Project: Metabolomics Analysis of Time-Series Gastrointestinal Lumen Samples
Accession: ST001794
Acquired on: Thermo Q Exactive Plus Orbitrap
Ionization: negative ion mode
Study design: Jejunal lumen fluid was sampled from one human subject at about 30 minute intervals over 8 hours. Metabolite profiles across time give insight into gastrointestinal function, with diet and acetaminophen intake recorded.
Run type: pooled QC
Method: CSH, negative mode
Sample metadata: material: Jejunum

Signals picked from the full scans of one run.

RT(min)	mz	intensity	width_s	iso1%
5.12	157.1218	3.9e5	37	-
5.12	802.5590	3.6e5	3	44
5.12	858.6014	3.3e5	5	-
5.12	594.5089	2.1e5	3	38
5.12	287.9934	2.1e5	5	-
5.12	393.3724	2.1e5	4	-
5.12	213.0188	1.5e5	3	-
5.12	159.1011	1.5e5	2	-
5.13	293.1748	1.0e6	8	21
5.13	761.5800	8.2e5	4	55
5.13	570.4639	2.0e5	3	-
5.13	413.3622	2.0e5	4	-
5.13	939.6007	1.4e5	5	-
5.13	193.8990	1.1e5	4	-
5.14	212.1337	9.6e5	2	-
5.14	857.5987	6.7e5	5	-
5.14	423.4194	5.5e5	4	40
5.14	552.4071	4.5e5	3	38
5.14	701.5564	2.8e5	3	-
5.14	210.0583	2.5e5	3	-
5.14	230.0479	2.0e5	6	-
5.14	449.3596	6.4e5	3	30
5.14	212.0583	6.2e5	124	-
5.14	699.6312	4.3e5	3	42
5.14	541.3218	3.3e5	3	51
5.14	143.1062	3.3e5	57	-
5.14	813.7187	2.5e5	3	70
5.14	435.3438	2.2e5	2	-
5.14	213.1336	1.9e5	13	-
5.14	403.3330	1.3e5	3	-
5.15	445.3525	4.4e5	14	-
5.15	115.9191	1.2e5	4	-
5.16	232.9782	2.8e5	16	-
5.16	135.0343	1.9e5	3	-
5.16	403.3054	1.5e5	4	-
5.17	394.2615	2.6e5	11	-
5.17	211.2268	1.9e5	3	-
5.17	332.2694	1.7e5	6	-
5.17	405.2663	1.3e5	4	-
5.17	201.0242	1.1e5	12	-
